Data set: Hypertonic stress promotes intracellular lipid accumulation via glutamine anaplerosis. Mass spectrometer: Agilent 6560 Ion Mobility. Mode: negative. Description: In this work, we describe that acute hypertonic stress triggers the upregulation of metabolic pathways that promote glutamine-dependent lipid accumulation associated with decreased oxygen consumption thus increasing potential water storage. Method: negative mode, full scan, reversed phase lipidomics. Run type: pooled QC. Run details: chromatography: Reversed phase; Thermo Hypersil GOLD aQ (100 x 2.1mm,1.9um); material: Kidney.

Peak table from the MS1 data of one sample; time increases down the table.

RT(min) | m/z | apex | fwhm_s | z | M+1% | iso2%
0.48 | 339.0065 | 8.5e3 | 59 | - | - | -
0.54 | 242.9874 | 7.7e3 | 15 | - | - | -
0.58 | 273.0102 | 8.2e3 | 33 | - | - | -
0.59 | 381.3374 | 1.3e4 | 14 | 1 | 28 | -
0.64 | 321.0109 | 8.2e3 | 12 | - | - | -
0.64 | 369.0033 | 8.2e3 | 52 | - | - | -
0.66 | 280.9983 | 7.9e3 | 8 | - | - | -
0.68 | 274.9974 | 8.0e3 | 59 | - | - | -
0.79 | 242.9897 | 9.1e3 | 13 | - | - | -
0.88 | 333.0103 | 8.4e3 | 25 | - | - | -
0.91 | 281.0005 | 8.4e3 | 23 | - | - | -
0.93 | 994.9362 | 8.3e3 | 24 | - | - | -
0.96 | 287.0000 | 8.8e3 | 29 | - | - | -
1.09 | 319.0660 | 1.5e4 | 5 | - | - | -
1.09 | 129.9754 | 8.6e3 | 4 | - | - | -
1.11 | 181.9915 | 2.4e4 | 8 | - | - | -
1.11 | 110.0247 | 2.2e4 | 6 | - | - | -
1.11 | 200.0563 | 1.9e4 | 7 | - | - | -
1.11 | 334.0770 | 1.5e4 | 6 | - | - | -
1.11 | 151.0504 | 1.4e4 | 8 | - | - | -
1.11 | 350.0718 | 1.2e4 | 5 | - | - | -
1.11 | 311.0482 | 1.1e4 | 6 | - | - | -
1.11 | 335.0630 | 1.1e4 | 4 | - | - | -
1.11 | 248.0548 | 1.1e4 | 6 | - | - | -
1.12 | 232.0587 | 1.4e4 | 6 | - | - | -
1.12 | 491.1594 | 1.3e4 | 5 | - | - | -
1.12 | 133.0153 | 1.2e4 | 8 | - | - | -
1.12 | 493.1395 | 8.6e3 | 5 | - | - | -
1.12 | 198.0754 | 8.6e3 | 7 | - | - | -
1.12 | 341.1154 | 8.5e3 | 6 | - | - | -
1.12 | 111.0206 | 8.5e3 | 7 | - | - | -
1.14 | 125.0354 | 2.1e4 | 6 | - | - | -
1.14 | 130.0872 | 1.7e4 | 7 | - | - | -
1.14 | 164.0389 | 1.6e4 | 6 | - | - | -
1.14 | 271.0709 | 1.0e4 | 7 | - | - | -
1.14 | 118.0509 | 8.2e3 | 5 | - | - | -
1.14 | 215.0918 | 8.1e3 | 16 | - | - | -
1.14 | 383.1658 | 8.1e3 | 8 | - | - | -
1.16 | 147.0453 | 1.8e4 | 7 | - | - | -
1.16 | 172.1216 | 1.6e4 | 7 | - | - | -
1.16 | 214.0485 | 1.2e4 | 7 | - | - | -
1.16 | 187.0769 | 9.2e3 | 4 | - | - | -
1.17 | 339.1006 | 1.7e4 | 6 | - | - | -
1.17 | 186.1135 | 1.2e4 | 7 | - | - | -
1.17 | 189.0573 | 1.1e4 | 7 | - | - | -
1.17 | 357.1099 | 1.1e4 | 4 | - | - | -
1.19 | 203.0344 | 1.1e4 | 5 | - | - | -
1.19 | 307.1758 | 8.6e3 | 7 | - | - | -
1.19 | 200.1290 | 8.4e3 | 7 | - | - | -
1.21 | 214.1449 | 2.6e4 | 7 | - | - | -
1.21 | 165.0207 | 1.1e4 | 13 | - | - | -
1.22 | 187.0420 | 2.1e4 | 8 | - | - | -
1.22 | 227.0921 | 1.2e4 | 7 | - | - | -
1.22 | 173.0819 | 1.0e4 | 8 | - | - | -
1.22 | 171.1029 | 9.1e3 | 14 | - | - | -
1.22 | 171.0668 | 7.7e3 | 9 | - | - | -
1.24 | 167.1078 | 1.8e4 | 8 | - | - | -
1.24 | 201.1135 | 9.4e3 | 11 | - | - | -
1.26 | 211.0976 | 1.9e4 | 8 | - | - | -
1.27 | 177.0554 | 1.0e4 | 12 | - | - | -
1.27 | 215.1288 | 9.3e3 | 14 | - | - | -
1.29 | 313.1655 | 1.5e4 | 9 | - | - | -
1.29 | 341.1613 | 1.5e4 | 11 | 1 | 24 | -
1.31 | 195.1389 | 2.4e4 | 7 | - | - | -
1.31 | 369.2280 | 1.8e4 | 11 | 1 | 28 | -
1.31 | 239.1286 | 1.4e4 | 9 | - | - | -
1.34 | 259.0013 | 1.1e4 | 38 | - | - | -
1.34 | 357.0046 | 8.3e3 | 31 | - | - | -
1.34 | 437.0181 | 7.9e3 | 30 | - | - | -
1.36 | 307.0034 | 8.4e3 | 33 | - | - | -
1.36 | 229.1451 | 8.0e3 | 26 | - | - | -
1.37 | 373.1869 | 1.1e4 | 12 | - | - | -
1.37 | 281.0005 | 7.8e3 | 23 | - | - | -
1.39 | 243.1620 | 1.2e4 | 7 | - | - | -
1.39 | 295.1551 | 1.0e4 | 10 | - | - | -
1.39 | 420.2501 | 9.9e3 | 9 | 1 | 38 | -
1.39 | 405.0146 | 8.7e3 | 34 | - | - | -
1.39 | 391.0057 | 8.2e3 | 33 | - | - | -
1.41 | 315.1966 | 2.0e4 | 7 | 1 | 25 | -
1.41 | 271.2058 | 1.1e4 | 6 | - | - | -
1.41 | 286.9984 | 8.8e3 | 33 | - | - | -
1.42 | 209.1545 | 1.5e4 | 11 | - | - | -
1.42 | 301.0066 | 8.8e3 | 36 | - | - | -
1.42 | 276.9956 | 8.6e3 | 34 | - | - | -
1.42 | 254.9879 | 8.0e3 | 13 | - | - | -
1.42 | 289.0077 | 7.8e3 | 33 | - | - | -
1.42 | 162.9831 | 7.7e3 | 44 | - | - | -
1.42 | 359.0020 | 7.7e3 | 33 | - | - | -
1.44 | 283.1107 | 2.4e4 | 7 | - | - | -
1.44 | 351.2175 | 1.1e4 | 14 | - | - | -
1.44 | 193.0869 | 1.0e4 | 7 | - | - | -
1.46 | 315.1381 | 1.5e4 | 8 | - | - | -
1.46 | 291.0065 | 1.2e4 | 31 | - | - | -
1.46 | 269.0018 | 9.5e3 | 38 | - | - | -
1.46 | 369.0040 | 7.9e3 | 30 | - | - | -
1.47 | 236.9974 | 8.4e3 | 30 | - | - | -
1.47 | 273.0138 | 8.3e3 | 22 | - | - | -
1.47 | 339.0066 | 8.1e3 | 20 | - | - | -
1.47 | 264.9916 | 7.9e3 | 25 | - | - | -
1.49 | 207.1388 | 1.9e4 | 7 | - | - | -
